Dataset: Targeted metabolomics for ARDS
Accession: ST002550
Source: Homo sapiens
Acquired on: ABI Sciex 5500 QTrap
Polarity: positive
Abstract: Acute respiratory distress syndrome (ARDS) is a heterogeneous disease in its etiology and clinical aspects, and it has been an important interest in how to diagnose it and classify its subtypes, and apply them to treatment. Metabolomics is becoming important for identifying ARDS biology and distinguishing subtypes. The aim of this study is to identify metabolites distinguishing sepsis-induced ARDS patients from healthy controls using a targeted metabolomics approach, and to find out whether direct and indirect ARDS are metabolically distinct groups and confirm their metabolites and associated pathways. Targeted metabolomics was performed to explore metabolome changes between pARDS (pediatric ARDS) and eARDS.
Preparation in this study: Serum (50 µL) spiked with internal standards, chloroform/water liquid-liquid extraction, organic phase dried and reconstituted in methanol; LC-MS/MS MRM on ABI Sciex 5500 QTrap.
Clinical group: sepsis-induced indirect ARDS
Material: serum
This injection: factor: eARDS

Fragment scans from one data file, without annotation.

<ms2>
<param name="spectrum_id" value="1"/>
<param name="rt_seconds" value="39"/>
<mz>703.62 758.57 758.85 759.52 760.61 761.51 761.72 786.67 787.80 806.67</mz>
<rel_int>0.32 0.87 0.64 0.39 1.00 0.39 0.42 0.67 0.30 0.34</rel_int>
</ms2>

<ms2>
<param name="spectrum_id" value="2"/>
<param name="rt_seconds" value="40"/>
<mz>703.61 758.70 759.66 760.66 761.65 761.85 786.71 787.57 788.71 806.62</mz>
<rel_int>0.22 0.91 0.40 1.00 0.30 0.21 0.57 0.22 0.21 0.31</rel_int>
</ms2>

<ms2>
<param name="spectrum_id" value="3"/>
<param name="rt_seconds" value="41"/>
<mz>703.52 758.37 758.61 758.79 759.73 760.63 761.63 782.48 786.63 806.65</mz>
<rel_int>0.27 0.90 0.85 0.83 0.46 1.00 0.37 0.23 0.64 0.26</rel_int>
</ms2>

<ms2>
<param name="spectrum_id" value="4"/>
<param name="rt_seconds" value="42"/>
<mz>758.56 759.43 759.74 760.38 760.60 760.80 761.56 761.86 786.72 787.76</mz>
<rel_int>1.00 0.36 0.43 0.76 0.92 0.98 0.28 0.32 0.61 0.29</rel_int>
</ms2>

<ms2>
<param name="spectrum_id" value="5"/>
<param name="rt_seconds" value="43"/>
<mz>703.53 703.80 758.65 759.66 760.70 761.58 784.65 786.64 787.71 806.56</mz>
<rel_int>0.19 0.17 1.00 0.43 0.77 0.26 0.16 0.49 0.22 0.17</rel_int>
</ms2>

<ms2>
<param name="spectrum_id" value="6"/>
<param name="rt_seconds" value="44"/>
<mz>758.66 759.47 759.69 759.85 760.41 760.70 761.50 761.74 784.65 786.67</mz>
<rel_int>1.00 0.42 0.50 0.33 0.63 0.99 0.36 0.32 0.27 0.52</rel_int>
</ms2>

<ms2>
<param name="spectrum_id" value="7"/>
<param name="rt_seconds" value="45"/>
<mz>758.61 759.70 760.65 761.57 761.79 786.62 787.66 788.69 806.49 806.76</mz>
<rel_int>1.00 0.37 0.80 0.34 0.29 0.47 0.17 0.20 0.17 0.18</rel_int>
</ms2>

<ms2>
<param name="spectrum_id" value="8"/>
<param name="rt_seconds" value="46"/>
<mz>703.70 758.47 758.73 759.66 760.61 761.52 761.86 786.65 787.74 788.69</mz>
<rel_int>0.35 0.87 1.00 0.38 0.74 0.30 0.21 0.50 0.22 0.21</rel_int>
</ms2>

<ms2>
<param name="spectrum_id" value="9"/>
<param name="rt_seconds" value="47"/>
<mz>703.61 758.31 758.64 759.53 759.82 760.67 761.65 782.57 784.74 786.75</mz>
<rel_int>0.24 0.47 0.64 0.25 0.20 1.00 0.26 0.18 0.18 0.39</rel_int>
</ms2>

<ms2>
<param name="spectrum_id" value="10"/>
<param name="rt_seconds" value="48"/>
<mz>703.55 703.79 758.61 759.53 759.80 760.67 761.63 786.40 786.62 786.83</mz>
<rel_int>0.28 0.26 0.78 0.37 0.47 1.00 0.37 0.24 0.27 0.35</rel_int>
</ms2>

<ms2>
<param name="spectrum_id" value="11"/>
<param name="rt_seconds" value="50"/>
<mz>703.64 758.63 759.37 759.71 760.41 760.63 761.66 786.65 787.70 806.55</mz>
<rel_int>0.25 1.00 0.28 0.45 0.74 0.92 0.40 0.41 0.23 0.21</rel_int>
</ms2>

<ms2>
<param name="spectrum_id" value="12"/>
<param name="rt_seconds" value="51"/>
<mz>758.31 758.60 759.56 759.78 760.62 760.85 761.71 786.44 786.65 787.70</mz>
<rel_int>0.49 0.78 0.56 0.42 1.00 0.76 0.38 0.38 0.43 0.30</rel_int>
</ms2>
